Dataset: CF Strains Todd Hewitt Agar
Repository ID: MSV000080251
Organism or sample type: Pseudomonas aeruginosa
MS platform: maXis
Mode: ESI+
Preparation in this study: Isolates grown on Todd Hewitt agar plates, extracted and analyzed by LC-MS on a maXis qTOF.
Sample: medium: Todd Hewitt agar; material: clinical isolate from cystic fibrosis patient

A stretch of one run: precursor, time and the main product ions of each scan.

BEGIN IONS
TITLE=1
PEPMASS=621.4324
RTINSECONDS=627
154.162 7
185.012 6
220.925 6
240.194 6
252.120 6
253.105 6
292.190 11
294.249 6
309.201 11
312.148 6
334.176 6
365.266 8
406.368 7
455.201 8
464.333 11
561.430 6
581.364 8
618.424 7
619.247 8
619.369 27
619.420 21
621.435 100
END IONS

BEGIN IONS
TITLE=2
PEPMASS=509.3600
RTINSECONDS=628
111.121 10
117.090 11
119.081 12
123.044 12
142.951 11
185.889 9
199.095 10
217.086 13
251.896 13
259.118 10
262.215 10
296.324 13
371.186 11
381.405 11
392.219 12
397.232 16
467.197 11
469.369 11
471.270 10
507.337 14
507.448 18
509.359 100
END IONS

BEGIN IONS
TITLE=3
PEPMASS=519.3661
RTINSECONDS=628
59.949 4
121.090 4
132.101 5
148.114 4
184.894 4
189.160 7
195.102 4
253.174 5
260.165 4
295.116 16
307.251 4
349.230 4
407.167 4
407.241 31
408.239 10
419.237 4
461.364 5
516.348 6
517.258 4
517.339 4
517.386 5
519.365 100
END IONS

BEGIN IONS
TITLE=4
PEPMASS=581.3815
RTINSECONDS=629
107.083 6
109.104 10
163.085 5
191.130 6
192.141 6
216.099 6
229.126 5
249.212 6
262.108 9
264.120 15
275.128 5
280.180 7
281.301 7
308.328 5
321.133 6
341.202 5
357.131 6
399.232 6
469.253 16
497.284 16
578.414 8
581.381 100
END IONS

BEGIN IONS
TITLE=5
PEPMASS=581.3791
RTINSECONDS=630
107.047 9
113.951 9
117.091 9
138.131 8
153.056 7
185.157 9
192.130 7
208.143 9
262.109 7
263.098 9
268.119 9
281.284 9
341.178 7
393.247 8
469.254 12
471.317 10
494.309 8
497.272 13
535.402 8
579.347 12
579.491 11
581.378 100
END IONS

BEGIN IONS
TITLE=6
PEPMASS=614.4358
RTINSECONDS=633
142.092 5
183.064 5
189.083 5
199.135 5
212.102 5
217.085 6
221.036 5
227.988 5
281.099 5
283.214 5
283.268 5
375.206 5
390.184 7
502.312 34
503.318 13
504.326 6
504.414 5
558.381 6
594.229 5
611.396 8
612.408 9
614.436 100
END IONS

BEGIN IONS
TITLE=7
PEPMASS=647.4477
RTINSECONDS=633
195.062 13
258.279 11
279.193 17
323.659 11
346.271 14
372.224 10
423.185 10
435.304 11
475.322 15
477.319 15
517.301 16
528.218 10
534.336 24
535.325 22
538.337 14
562.648 12
589.436 13
644.499 14
645.348 10
645.422 18
645.493 28
647.447 100
END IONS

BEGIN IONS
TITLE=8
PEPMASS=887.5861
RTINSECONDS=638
87.042 13
152.081 14
293.218 17
313.280 13
405.236 14
421.292 15
507.162 14
523.393 12
587.539 14
684.447 16
712.554 13
717.546 13
734.493 13
748.503 13
750.435 13
751.568 19
753.504 14
803.653 15
821.525 15
884.597 17
884.643 13
887.588 100
END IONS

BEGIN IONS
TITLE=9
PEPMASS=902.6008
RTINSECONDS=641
132.105 16
206.141 15
315.201 16
337.123 14
361.190 13
376.352 14
405.184 14
431.194 14
450.299 13
477.312 26
509.353 13
593.380 14
611.309 13
616.570 13
635.380 13
659.747 17
719.011 13
736.476 16
843.701 13
899.593 36
900.597 35
902.596 100
END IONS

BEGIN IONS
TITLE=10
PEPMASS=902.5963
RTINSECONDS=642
87.050 12
111.115 8
157.103 8
229.144 10
244.163 10
258.149 8
260.163 7
292.089 9
296.167 9
323.163 7
331.233 8
369.147 8
404.188 8
467.197 9
480.259 8
678.525 8
706.542 8
762.550 10
816.041 7
842.577 12
900.585 25
902.598 100
END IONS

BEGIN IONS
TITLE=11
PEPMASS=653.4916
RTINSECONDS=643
118.085 12
140.106 14
165.173 13
178.842 12
208.890 16
221.087 10
249.077 12
249.158 13
260.164 15
283.085 11
297.118 12
318.200 11
321.222 11
384.178 12
429.367 12
555.295 11
563.325 13
590.453 11
650.468 25
651.338 13
651.474 25
653.501 100
END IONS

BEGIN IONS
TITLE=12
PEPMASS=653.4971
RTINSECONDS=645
132.099 11
173.083 11
183.070 14
248.108 15
250.963 16
260.163 12
267.085 13
280.193 11
311.306 12
339.328 11
349.268 10
421.254 10
460.011 12
496.545 12
500.244 10
539.399 12
543.011 11
544.383 12
602.104 10
651.465 20
651.780 11
653.500 100
END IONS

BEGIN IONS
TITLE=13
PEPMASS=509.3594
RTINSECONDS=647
128.105 4
133.092 4
164.925 4
176.062 5
256.265 5
262.238 4
276.091 4
283.272 4
285.108 4
286.121 4
308.893 3
324.208 4
397.233 20
398.237 11
469.331 13
469.442 4
470.315 5
471.348 3
488.572 4
507.323 8
507.396 6
509.358 100
END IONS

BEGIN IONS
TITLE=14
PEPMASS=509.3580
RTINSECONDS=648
97.100 5
168.080 6
214.265 5
215.089 5
256.252 4
267.111 5
281.291 4
283.268 7
285.107 8
285.130 7
310.324 5
313.079 5
356.188 5
371.155 8
375.911 5
397.234 27
398.233 13
469.333 7
491.480 5
504.678 6
507.325 6
509.358 100
END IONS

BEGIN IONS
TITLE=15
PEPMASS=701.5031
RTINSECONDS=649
117.091 7
149.136 9
175.131 9
215.148 7
250.078 8
251.089 9
438.799 8
525.349 7
533.313 8
589.301 9
589.390 8
607.421 9
645.366 15
646.444 8
647.354 10
665.096 8
669.914 7
670.459 8
698.948 11
699.468 14
699.480 7
701.505 100
END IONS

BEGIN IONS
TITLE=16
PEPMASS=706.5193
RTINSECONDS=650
209.088 8
215.043 8
251.094 9
280.152 8
306.137 12
418.261 8
436.270 9
438.282 8
464.265 8
476.372 8
483.277 11
548.383 8
550.414 17
563.493 8
590.378 8
591.379 17
594.396 40
595.400 16
702.506 24
703.506 9
704.511 10
706.526 100
END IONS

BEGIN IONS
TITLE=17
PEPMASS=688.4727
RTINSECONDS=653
137.110 11
149.027 10
288.181 12
296.177 9
316.196 9
331.250 9
385.188 10
392.282 11
424.003 9
464.236 22
464.322 9
481.305 10
529.385 10
551.501 27
556.527 10
576.347 21
577.373 13
578.382 10
685.429 22
686.106 9
686.455 22
688.475 100
END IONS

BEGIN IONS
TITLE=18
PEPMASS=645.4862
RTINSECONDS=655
118.100 19
177.089 50
190.122 41
193.119 36
203.104 19
258.152 27
265.181 22
286.142 81
304.151 56
305.152 21
318.200 19
337.234 42
360.214 25
378.226 100
406.224 53
407.238 21
419.069 19
434.283 35
463.302 24
491.352 21
643.505 28
643.534 37
END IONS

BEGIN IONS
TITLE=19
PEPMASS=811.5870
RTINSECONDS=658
139.072 37
196.105 40
201.983 44
203.127 38
293.166 100
320.147 89
335.222 48
351.172 37
360.143 55
362.161 71
376.092 41
418.214 38
436.236 43
450.284 52
463.303 51
477.342 54
493.295 44
553.394 49
605.373 77
661.438 52
680.453 42
754.517 39
END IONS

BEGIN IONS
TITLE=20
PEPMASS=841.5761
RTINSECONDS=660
59.076 28
77.013 30
87.045 72
117.091 34
145.088 40
171.093 29
200.122 87
202.181 27
203.126 100
204.130 27
229.141 56
234.177 27
258.160 30
283.117 32
287.186 60
378.281 32
393.215 31
554.388 35
705.432 39
837.552 40
838.620 60
839.624 58
END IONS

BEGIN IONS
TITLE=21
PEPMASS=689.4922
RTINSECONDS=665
109.102 14
137.059 13
223.060 15
263.091 16
283.054 13
283.188 13
293.225 14
358.071 15
418.249 15
431.094 14
495.866 14
551.498 28
552.604 15
561.895 13
577.378 28
578.381 13
629.763 14
686.437 23
687.074 13
687.489 15
687.606 17
689.496 100
END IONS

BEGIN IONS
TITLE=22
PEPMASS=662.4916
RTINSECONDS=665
49.931 4
187.148 4
206.049 5
213.161 5
277.175 8
296.324 4
297.197 6
308.097 4
334.943 4
336.177 4
397.825 4
420.310 6
467.158 4
477.304 4
521.878 4
544.516 4
550.368 8
551.156 5
552.364 5
659.446 7
660.471 6
662.496 100
END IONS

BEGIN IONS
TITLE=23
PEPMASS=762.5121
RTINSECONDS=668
157.121 40
177.116 23
195.002 22
206.138 23
213.083 22
215.154 27
216.050 24
226.949 30
235.163 28
264.180 24
314.209 30
325.217 26
365.723 27
370.225 28
556.780 23
575.496 24
647.434 22
678.426 22
719.550 27
759.536 26
760.531 46
762.506 100
END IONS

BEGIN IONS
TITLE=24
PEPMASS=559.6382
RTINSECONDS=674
111.139 17
118.109 14
200.119 20
221.260 23
241.094 19
263.224 20
283.214 14
283.325 21
308.362 14
326.397 14
406.417 16
447.414 15
469.437 21
471.412 16
497.548 15
503.499 14
515.422 21
556.583 17
557.511 18
557.562 25
557.598 20
559.637 100
END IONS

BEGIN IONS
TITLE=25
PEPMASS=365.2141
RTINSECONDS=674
90.997 87
135.145 76
182.931 77
184.231 47
189.117 85
200.240 47
222.269 68
229.136 81
293.177 100
295.209 81
349.396 69
350.393 71
363.403 48
END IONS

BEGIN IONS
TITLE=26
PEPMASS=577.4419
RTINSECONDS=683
135.002 24
181.056 15
196.944 14
198.003 14
233.152 19
250.163 13
251.208 15
253.180 15
269.179 22
286.238 15
295.190 26
305.174 13
322.317 14
324.293 14
371.167 20
515.189 15
515.402 14
515.437 17
516.419 18
574.492 20
575.422 100
577.439 69
END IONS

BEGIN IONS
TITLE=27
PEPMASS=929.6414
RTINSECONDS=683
87.048 27
118.086 11
157.098 15
165.163 11
166.127 14
175.132 17
203.127 10
316.706 11
321.183 12
350.160 10
388.261 10
395.194 11
619.539 11
745.548 12
762.517 12
847.747 11
848.642 13
869.626 22
870.616 15
900.062 12
925.634 12
929.645 100
END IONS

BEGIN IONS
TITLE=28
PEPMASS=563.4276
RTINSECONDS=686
92.866 10
162.049 11
216.126 11
279.225 12
310.312 22
338.164 10
339.177 17
381.253 17
425.245 11
443.344 10
449.288 22
452.331 13
463.544 12
493.402 24
502.481 12
542.673 11
560.469 15
560.515 23
561.328 41
561.404 32
561.522 15
563.429 100
END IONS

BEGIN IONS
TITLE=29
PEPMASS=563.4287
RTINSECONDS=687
73.092 8
158.968 12
198.025 10
256.160 9
282.280 13
299.303 8
301.141 8
310.306 11
329.137 9
449.280 9
451.307 13
451.383 12
452.312 12
462.940 12
493.394 12
505.341 9
513.903 9
515.309 11
560.515 13
561.323 32
561.387 13
563.427 100
END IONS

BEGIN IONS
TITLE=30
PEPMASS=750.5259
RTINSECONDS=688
158.970 7
205.085 11
233.083 7
234.082 7
251.090 46
253.095 7
269.102 9
270.098 8
359.201 6
554.398 7
575.355 7
577.374 8
666.532 15
667.517 7
669.537 6
688.512 19
689.508 13
690.513 8
746.538 14
747.499 61
748.531 100
750.521 13
END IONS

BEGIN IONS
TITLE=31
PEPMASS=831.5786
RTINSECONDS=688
107.985 35
114.068 24
186.122 26
192.054 21
226.955 23
229.143 24
288.160 43
296.122 23
316.154 23
316.197 26
573.353 23
658.501 24
659.484 24
662.468 23
664.462 26
669.458 22
766.574 23
769.748 22
828.550 47
829.585 100
829.706 21
831.578 45
END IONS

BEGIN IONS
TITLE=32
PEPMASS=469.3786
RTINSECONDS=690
47.074 51
81.076 65
84.922 66
162.053 57
175.040 55
178.967 87
179.143 62
184.134 57
193.052 54
215.087 65
232.975 53
234.059 52
242.962 62
246.130 49
285.072 73
287.165 56
311.083 85
355.074 100
361.182 69
466.524 51
467.124 74
467.202 66
END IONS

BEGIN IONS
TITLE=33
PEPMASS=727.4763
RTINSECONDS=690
117.094 29
157.122 28
203.133 15
235.183 15
247.826 20
306.192 16
512.352 24
513.359 20
536.394 20
554.409 15
575.058 17
657.812 16
658.496 100
659.504 16
661.457 19
666.531 39
667.529 33
668.524 19
685.429 28
686.436 29
694.573 15
725.838 21
END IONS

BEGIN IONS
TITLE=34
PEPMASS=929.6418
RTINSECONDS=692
157.116 8
174.152 11
215.148 14
218.918 10
243.843 7
290.173 9
298.965 9
390.996 10
452.207 11
480.895 11
493.223 10
493.276 10
494.239 8
619.549 11
659.495 8
697.552 9
763.517 9
847.646 8
848.644 9
870.636 18
926.671 8
929.642 100
END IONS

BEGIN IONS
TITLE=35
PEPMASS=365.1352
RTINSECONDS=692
90.975 54
124.039 47
158.970 45
162.995 52
177.092 47
183.186 54
184.170 78
185.193 62
204.870 32
283.266 48
284.036 54
305.757 58
312.144 29
318.797 27
324.329 100
325.178 51
332.746 79
347.172 49
349.331 42
END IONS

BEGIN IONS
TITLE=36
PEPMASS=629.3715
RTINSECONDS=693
115.078 6
120.046 6
131.070 7
198.862 6
204.992 7
235.140 8
235.250 9
292.133 6
327.778 6
340.030 6
371.162 6
391.224 7
408.241 7
426.976 6
429.284 7
517.347 6
533.275 6
608.058 6
627.419 12
627.497 10
627.555 13
629.371 100
END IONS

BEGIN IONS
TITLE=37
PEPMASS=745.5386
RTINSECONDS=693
86.099 15
103.042 16
190.097 16
205.120 17
216.924 23
306.202 17
307.187 17
402.270 16
424.279 16
576.388 33
666.527 86
667.531 28
682.495 27
688.509 100
689.511 60
702.395 32
741.546 15
742.521 69
743.435 27
743.447 17
743.518 63
745.538 73
END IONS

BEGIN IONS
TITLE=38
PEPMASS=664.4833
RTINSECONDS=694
87.044 9
181.084 11
225.074 46
226.079 9
227.091 20
243.090 12
297.211 11
488.300 10
491.334 18
510.562 12
549.342 18
550.341 9
551.352 22
552.358 17
602.457 12
603.456 16
604.462 9
661.466 100
661.580 10
662.472 92
662.747 13
664.482 94
END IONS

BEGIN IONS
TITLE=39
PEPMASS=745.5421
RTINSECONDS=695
182.078 16
200.093 24
207.131 23
228.084 22
264.160 27
306.203 22
487.303 18
554.403 34
576.375 26
658.491 17
666.531 25
667.538 33
683.506 20
688.511 96
689.518 45
702.399 49
703.417 24
742.525 100
742.605 22
743.436 36
743.530 49
745.541 51
END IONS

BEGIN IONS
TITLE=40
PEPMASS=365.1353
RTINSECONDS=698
118.072 55
161.017 61
161.130 59
170.984 76
184.166 54
185.886 62
213.103 32
226.955 39
243.098 76
266.148 68
281.132 55
307.157 100
336.674 87
363.198 59
363.312 46
END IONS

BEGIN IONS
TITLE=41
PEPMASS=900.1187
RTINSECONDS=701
87.043 94
88.048 51
115.082 55
117.092 47
200.126 60
201.125 42
203.126 53
204.133 45
229.136 62
258.158 47
261.169 63
276.190 45
293.210 49
331.216 42
345.229 50
418.299 48
457.271 46
554.385 48
563.231 67
619.277 83
620.285 100
729.275 57
END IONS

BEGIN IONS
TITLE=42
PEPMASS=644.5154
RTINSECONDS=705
115.085 13
121.103 14
177.087 100
193.120 20
194.123 10
199.068 9
204.145 11
210.151 9
265.179 12
271.107 10
327.347 11
331.153 11
337.237 39
338.241 10
398.259 9
497.381 30
497.467 10
498.385 18
601.065 9
613.444 10
641.931 11
642.364 11
END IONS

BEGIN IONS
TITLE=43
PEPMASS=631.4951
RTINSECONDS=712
247.204 16
252.227 17
286.180 14
394.700 13
406.195 14
418.246 17
429.277 15
474.311 76
475.319 27
522.378 13
530.373 100
532.379 21
585.400 17
586.435 67
586.512 14
587.440 29
588.443 15
613.389 13
628.398 20
628.763 15
629.126 14
629.438 31
END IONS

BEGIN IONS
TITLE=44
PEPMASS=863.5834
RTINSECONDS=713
106.961 9
117.092 8
219.103 9
249.118 8
271.179 9
273.074 8
276.161 9
291.086 9
293.096 16
303.080 8
309.097 11
311.104 15
367.168 17
372.168 10
561.352 8
747.002 9
801.544 10
804.561 11
821.092 9
860.550 9
861.575 19
863.587 100
END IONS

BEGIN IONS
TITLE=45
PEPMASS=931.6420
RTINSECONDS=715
117.091 13
184.881 12
203.126 13
217.184 12
229.133 17
244.161 12
244.892 12
258.158 14
261.179 15
333.249 13
383.262 12
457.284 12
468.214 11
763.546 11
855.575 11
863.566 11
869.605 11
927.616 10
928.655 12
929.148 11
929.641 100
931.641 33
END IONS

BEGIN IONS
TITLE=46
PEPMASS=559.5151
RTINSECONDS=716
107.966 13
143.067 16
158.970 11
161.027 12
172.041 12
182.097 12
210.046 10
216.917 16
224.273 13
234.183 14
247.019 13
283.268 13
309.095 11
333.187 14
457.305 11
489.296 12
515.399 13
516.326 17
555.607 13
557.433 28
557.483 16
559.516 100
END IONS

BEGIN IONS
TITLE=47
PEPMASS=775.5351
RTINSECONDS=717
95.923 8
118.092 8
178.094 8
201.067 8
203.071 8
223.055 7
311.211 8
340.152 7
367.275 8
491.129 9
589.020 9
603.695 8
634.568 8
639.601 11
715.508 9
771.479 11
771.547 9
772.580 7
772.717 8
773.569 9
773.895 8
775.532 100
END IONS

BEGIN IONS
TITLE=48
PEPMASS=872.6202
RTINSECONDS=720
99.079 8
119.088 12
157.099 8
167.216 9
216.928 8
226.947 8
241.131 8
244.163 8
261.177 8
304.188 10
377.270 8
420.211 9
447.906 8
532.331 8
532.936 8
550.131 9
594.954 9
759.534 8
788.536 8
868.560 8
870.601 27
872.626 100
END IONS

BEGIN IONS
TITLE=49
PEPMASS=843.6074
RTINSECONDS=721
87.044 10
107.973 6
175.138 5
217.206 5
226.945 5
260.160 5
305.153 5
321.165 5
338.179 6
342.241 6
359.270 5
388.234 5
439.156 5
502.918 5
571.366 5
732.474 8
761.598 6
777.534 8
783.587 12
784.570 9
817.872 5
843.609 100
END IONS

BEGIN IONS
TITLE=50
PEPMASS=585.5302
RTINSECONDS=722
90.977 8
191.121 8
217.121 8
222.198 7
226.946 7
265.186 9
288.189 6
299.306 8
300.311 7
301.217 8
322.960 7
323.113 9
326.305 8
371.168 8
414.225 8
445.389 7
449.207 7
474.308 7
491.336 6
583.378 7
583.902 12
585.530 100
END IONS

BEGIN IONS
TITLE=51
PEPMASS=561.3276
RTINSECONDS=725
145.036 20
163.011 20
164.005 18
226.958 20
283.285 18
285.257 18
308.294 30
310.309 59
311.316 22
325.331 26
327.334 29
399.176 20
421.994 19
501.275 18
503.293 37
515.308 18
515.340 21
531.562 20
559.380 100
559.452 27
559.518 73
561.333 93
END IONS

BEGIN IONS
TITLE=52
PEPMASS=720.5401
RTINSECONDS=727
87.047 4
226.954 5
234.150 5
278.137 11
324.144 7
372.254 4
390.264 5
436.274 10
452.300 7
454.275 5
496.291 28
497.287 14
548.394 8
549.387 5
566.404 5
577.517 7
578.518 6
608.413 49
609.419 14
610.421 6
679.521 5
720.538 100
END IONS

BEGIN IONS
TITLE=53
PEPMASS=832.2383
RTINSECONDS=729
85.953 13
99.078 10
149.046 15
157.124 16
158.960 10
176.067 11
176.098 12
221.083 13
226.943 10
235.167 10
239.091 17
299.060 24
355.068 100
356.070 38
357.067 13
417.027 10
429.088 16
430.076 13
503.107 15
762.493 12
763.510 11
829.593 11
END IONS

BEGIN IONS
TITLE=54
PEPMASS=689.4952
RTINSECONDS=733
95.088 10
107.942 7
162.078 8
210.078 7
211.030 7
216.927 7
227.182 7
239.236 12
254.172 7
266.848 7
428.040 7
465.240 9
482.915 9
507.066 7
552.516 7
577.366 34
578.376 21
682.776 7
686.442 19
687.450 22
687.512 12
689.494 100
END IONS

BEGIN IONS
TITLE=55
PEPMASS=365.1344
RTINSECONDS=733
90.976 100
109.095 61
118.973 90
141.069 55
158.961 54
176.035 64
183.185 64
184.174 69
185.095 73
185.171 39
197.064 79
235.094 80
252.081 65
324.317 67
END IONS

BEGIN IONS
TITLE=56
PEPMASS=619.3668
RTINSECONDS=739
90.975 13
124.857 14
188.107 20
215.142 15
227.131 14
234.936 14
277.964 15
293.875 12
300.276 14
363.172 14
388.852 12
393.969 13
408.772 16
423.946 13
496.814 14
497.430 14
501.295 12
573.357 16
616.573 13
617.419 13
617.459 26
619.367 100
END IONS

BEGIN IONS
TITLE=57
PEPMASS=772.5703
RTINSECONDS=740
143.870 8
177.098 8
195.002 15
211.092 8
249.080 9
267.088 14
301.094 8
333.109 9
350.196 9
391.279 29
392.289 14
397.220 11
409.284 9
425.275 11
442.274 11
481.411 9
531.190 8
638.466 8
739.426 8
770.524 9
770.543 9
772.571 100
END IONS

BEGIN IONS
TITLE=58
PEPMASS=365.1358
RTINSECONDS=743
90.977 66
158.963 49
161.020 41
161.098 34
164.031 67
183.185 74
183.218 90
219.053 49
226.950 100
278.927 55
328.006 63
332.768 80
338.168 44
362.237 34
363.144 98
365.134 46
END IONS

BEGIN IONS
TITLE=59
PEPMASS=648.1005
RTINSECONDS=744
121.050 50
185.117 56
186.128 80
216.923 70
229.143 56
231.147 55
243.154 51
244.165 66
247.829 47
259.094 52
308.251 57
339.085 57
380.264 52
447.293 90
526.812 50
560.275 47
607.012 48
632.535 49
645.399 50
645.518 100
646.424 66
648.108 52
END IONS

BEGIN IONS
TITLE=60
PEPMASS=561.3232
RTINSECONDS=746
115.082 15
116.992 17
119.917 16
133.103 16
135.001 15
175.958 19
176.077 16
242.280 17
281.287 22
312.319 15
337.085 18
358.289 15
371.170 20
374.436 17
385.230 34
515.320 29
516.328 17
529.758 16
557.544 16
559.376 100
559.517 83
561.318 96
END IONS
